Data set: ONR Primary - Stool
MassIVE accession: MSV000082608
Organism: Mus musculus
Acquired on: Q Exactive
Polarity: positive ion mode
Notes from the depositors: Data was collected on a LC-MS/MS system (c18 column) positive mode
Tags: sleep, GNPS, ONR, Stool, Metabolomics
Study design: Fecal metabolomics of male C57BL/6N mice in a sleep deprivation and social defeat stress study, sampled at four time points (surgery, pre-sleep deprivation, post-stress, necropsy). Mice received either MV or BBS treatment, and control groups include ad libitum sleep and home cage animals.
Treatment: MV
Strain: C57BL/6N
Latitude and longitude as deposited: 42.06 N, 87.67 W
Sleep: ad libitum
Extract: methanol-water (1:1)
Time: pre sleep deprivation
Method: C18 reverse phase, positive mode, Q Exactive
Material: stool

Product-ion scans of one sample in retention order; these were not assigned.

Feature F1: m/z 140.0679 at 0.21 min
MZ|RA
140.0680|100
116.9657|78
74.0966|64
100.0242|48
118.0346|15
80.9451|14
82.0139|9
114.0888|7
67.9351|5
98.9552|5

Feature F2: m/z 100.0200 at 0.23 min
MZ|RA
82.0138|100
58.9982|73
77.0084|55
95.0188|10
83.0142|5
59.9989|4
78.0092|3

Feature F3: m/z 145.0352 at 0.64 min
MZ|RA
122.0191|100
84.9598|24
97.0076|8
121.9662|7
116.0495|5
98.0965|4
102.9701|4
85.0286|3
118.0652|3
100.1121|3

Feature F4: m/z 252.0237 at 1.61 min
MZ|RA
252.0241|100
233.0924|28
207.0767|21
226.0463|5
216.0283|5
177.1021|5
88.0337|5
110.1143|4
70.0653|4

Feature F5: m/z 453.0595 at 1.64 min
MZ|RA
264.0175|100
282.0280|94
453.0602|34
238.0386|17
162.0551|9
256.0486|8
246.0062|7
220.0283|7
283.0311|6
265.0215|6

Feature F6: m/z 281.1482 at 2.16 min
MZ|RA
281.1471|100
84.0810|10
120.0803|7
100.0759|6
96.0449|5
70.0656|5
234.9543|5
87.0649|4
114.9066|4
162.8198|4

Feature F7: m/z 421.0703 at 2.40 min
MZ|RA
248.0227|100
266.0333|80
421.0706|29
222.0433|16
220.0289|10
240.0539|9
70.0654|7
267.0373|6
230.0133|4
84.0809|3

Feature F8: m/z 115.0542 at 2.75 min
MZ|RA
70.0654|100
72.9373|50
115.0541|41
56.9652|34
74.9378|29
90.9477|18
73.9378|17
92.9482|10
91.9486|8
69.0339|3

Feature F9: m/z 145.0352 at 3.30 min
MZ|RA
122.0192|100
84.9597|15
121.9661|6
97.0075|6
117.0697|4
104.0088|3
145.0352|3
78.9972|2
102.9702|2

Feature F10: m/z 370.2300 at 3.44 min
MZ|RA
370.2278|100
84.0809|3
86.0966|3
105.0704|2
126.0212|2
156.0767|2
326.0816|2
241.1280|2
95.0856|2
98.9015|2

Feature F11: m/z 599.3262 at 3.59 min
MZ|RA
110.0713|100
438.2960|56
599.3275|51
271.1038|7
275.7392|5
208.9686|5
257.1263|5
439.2991|5
148.1545|5
392.8582|5

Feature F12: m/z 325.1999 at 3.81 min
MZ|RA
325.1977|100
83.0492|96
95.0855|26
289.1796|25
81.0701|25
202.0835|20
109.0649|11
69.0700|10
207.1378|10
261.1837|10

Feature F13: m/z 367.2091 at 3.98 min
MZ|RA
367.2098|100
84.0810|4
81.0701|4
67.0544|3
70.0655|3
348.2200|3
69.0703|3
110.0720|3
97.0652|3
279.7689|2

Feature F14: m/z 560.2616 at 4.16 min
MZ|RA
560.2568|100
84.0809|9
122.0271|9
89.0269|6

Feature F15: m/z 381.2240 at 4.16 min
MZ|RA
381.2254|100
84.0810|6
228.0472|5
147.1171|5
363.1778|4
319.1851|4
81.0699|4
119.0860|3
70.0653|3
149.1327|3

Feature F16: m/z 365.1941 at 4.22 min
MZ|RA
365.1932|100
318.2052|9
347.1848|8
145.1018|7
303.1924|7
81.0699|6
84.0806|6
117.8990|6
70.0653|6
109.1016|5

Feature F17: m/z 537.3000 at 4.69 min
MZ|RA
537.3029|100
84.0810|17
104.1067|15
244.0424|13
135.1171|11
95.0855|11
126.0220|11
184.0746|10
69.0703|9
145.1013|9

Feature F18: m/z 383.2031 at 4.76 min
MZ|RA
222.1852|100
308.1673|39
280.1728|25
262.1799|16
122.0601|4
223.1893|4
383.2003|2
309.1717|2
81.0699|2

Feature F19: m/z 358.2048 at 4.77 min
MZ|RA
335.1889|100
317.1781|54
353.1999|14
336.1920|7
311.2762|7
56.9653|6
358.2050|4
318.1822|4
293.2664|4
81.0701|3

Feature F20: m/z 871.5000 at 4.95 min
MZ|RA
409.1822|100
427.1926|72
445.2029|35
463.2132|25
407.1667|23
410.1862|9
426.1863|6
425.1784|6
428.1952|3
446.2073|3

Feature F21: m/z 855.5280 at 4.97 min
MZ|RA
447.2437|100
465.2522|94
429.2300|13
411.2202|12
448.2481|11
466.2543|10
483.2630|4
430.2380|2
393.2098|2

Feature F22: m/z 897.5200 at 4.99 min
MZ|RA
80.9480|100
489.2330|70
453.2584|15
431.2802|9
284.1089|9
551.0579|8
603.5957|7
100.1205|7
322.9424|7
317.2386|7

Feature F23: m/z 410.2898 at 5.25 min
MZ|RA
410.2930|100
109.1014|41
189.1638|36
67.0546|35
119.0855|26
95.0855|25
133.1010|23
81.0699|21
107.0856|21
147.1168|20

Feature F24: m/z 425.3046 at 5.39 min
MZ|RA
175.1481|100
189.1635|73
425.3018|64
95.0854|60
163.1481|46
81.0700|44
173.1324|42
109.1011|41
161.1325|40
107.0853|39

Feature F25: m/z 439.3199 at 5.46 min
MZ|RA
439.3167|100
95.0854|93
189.1637|79
187.1479|76
121.1011|71
147.1166|68
173.1322|67
107.0854|65
159.1166|62
145.1008|59

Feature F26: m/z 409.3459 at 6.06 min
MZ|RA
409.3488|100
95.0854|61
109.1010|49
107.0855|40
149.1323|38
81.0700|36
119.0853|36
201.1633|34
147.1167|32
121.1010|32

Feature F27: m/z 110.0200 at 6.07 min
MZ|RA
87.0040|100
77.9989|12
96.0092|9
88.0042|7
67.0546|6
97.0095|4
72.9374|3
90.9476|3
81.0701|2

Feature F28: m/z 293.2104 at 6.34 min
MZ|RA
293.2090|100
95.0855|71
151.1118|68
81.0700|59
67.0546|37
109.1012|33
95.0494|31
69.0705|29
83.0860|22
149.1332|20

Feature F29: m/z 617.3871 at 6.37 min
MZ|RA
617.3868|100
277.0892|86
525.3387|16
140.0686|5
278.0933|5
277.1179|5
406.3279|3
273.2650|2
165.2078|2
285.2237|2

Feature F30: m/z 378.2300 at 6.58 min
MZ|RA
337.2046|100
319.1941|41
355.2156|40
243.0903|24
261.1010|10
338.2096|7
320.1980|4
356.2192|4

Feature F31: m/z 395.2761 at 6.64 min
MZ|RA
395.2772|100
95.0855|2
155.0104|1
187.1492|1
81.0699|1
145.1013|1
163.1487|1
173.1323|1
135.1155|1
119.0851|1

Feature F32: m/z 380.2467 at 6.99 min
MZ|RA
339.2206|100
357.2314|55
321.2092|48
340.2257|11
338.1852|7
358.2369|3
362.2317|3
357.1894|2
320.9941|2
336.1712|2

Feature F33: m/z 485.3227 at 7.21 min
MZ|RA
187.0362|100
321.2763|80
485.3172|64
217.9257|7

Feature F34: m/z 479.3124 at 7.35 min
MZ|RA
479.3124|100
395.2542|19
187.0363|2
126.0215|2
284.2235|2
192.2247|1
271.9075|1
217.7791|1
350.0643|1

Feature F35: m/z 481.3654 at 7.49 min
MZ|RA
481.3690|100
126.0218|16
168.8072|8
260.2519|7
112.1431|7

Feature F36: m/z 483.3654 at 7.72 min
MZ|RA
483.3683|100
115.0364|31
391.3225|4
207.0562|4
159.8501|3

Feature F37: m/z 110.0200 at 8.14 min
MZ|RA
87.0040|100
77.9989|14
88.0042|9
96.0092|8
97.0094|5
72.9373|3
86.0063|2

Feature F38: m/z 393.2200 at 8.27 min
MZ|RA
329.1771|100
347.1880|44
309.1495|24
311.1654|22
327.1624|16
307.1345|14
330.1805|9
352.1920|5
72.9375|4
90.9478|4

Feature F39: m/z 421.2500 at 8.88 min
MZ|RA
357.2084|100
375.2194|39
339.1981|38
337.1817|27
355.1934|27
335.1664|10
358.2121|8
344.8454|7
210.2663|6
314.6863|6

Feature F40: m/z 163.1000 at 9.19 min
MZ|RA
113.9637|100
131.9742|43
163.0977|40
72.9374|32
90.9477|14
71.9295|4
108.9581|4
154.9902|3
55.9349|3
125.9608|3

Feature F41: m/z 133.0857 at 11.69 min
MZ|RA
89.0597|100
89.0020|44
98.0071|33
123.9647|13
117.9600|10
64.9275|9
65.0708|6

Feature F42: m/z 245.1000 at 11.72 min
MZ|RA
245.0996|100
163.0976|16
203.1284|8

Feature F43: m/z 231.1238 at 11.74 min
MZ|RA
231.1214|100
148.0864|63
189.1136|50
150.0662|28
149.0706|28
149.0825|26
190.0969|20
150.0774|16
190.1105|8
172.0867|8

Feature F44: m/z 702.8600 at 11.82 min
MZ|RA
226.9512|100
90.9766|48
158.9637|46
362.9281|7
447.9345|6
689.0154|6
196.9612|6
136.1223|6
469.7069|6
341.9574|6

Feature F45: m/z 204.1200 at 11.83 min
MZ|RA
113.9636|100
131.9741|41
154.9902|8
112.9667|8
72.9373|7
122.0709|4
187.0984|4
90.9475|3
163.0979|3
130.9773|2

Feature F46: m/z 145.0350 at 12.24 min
MZ|RA
122.0191|100
121.9660|28
84.9597|16
97.0075|7
62.9294|5
102.9702|3
104.0086|3
145.0351|2
103.9553|2
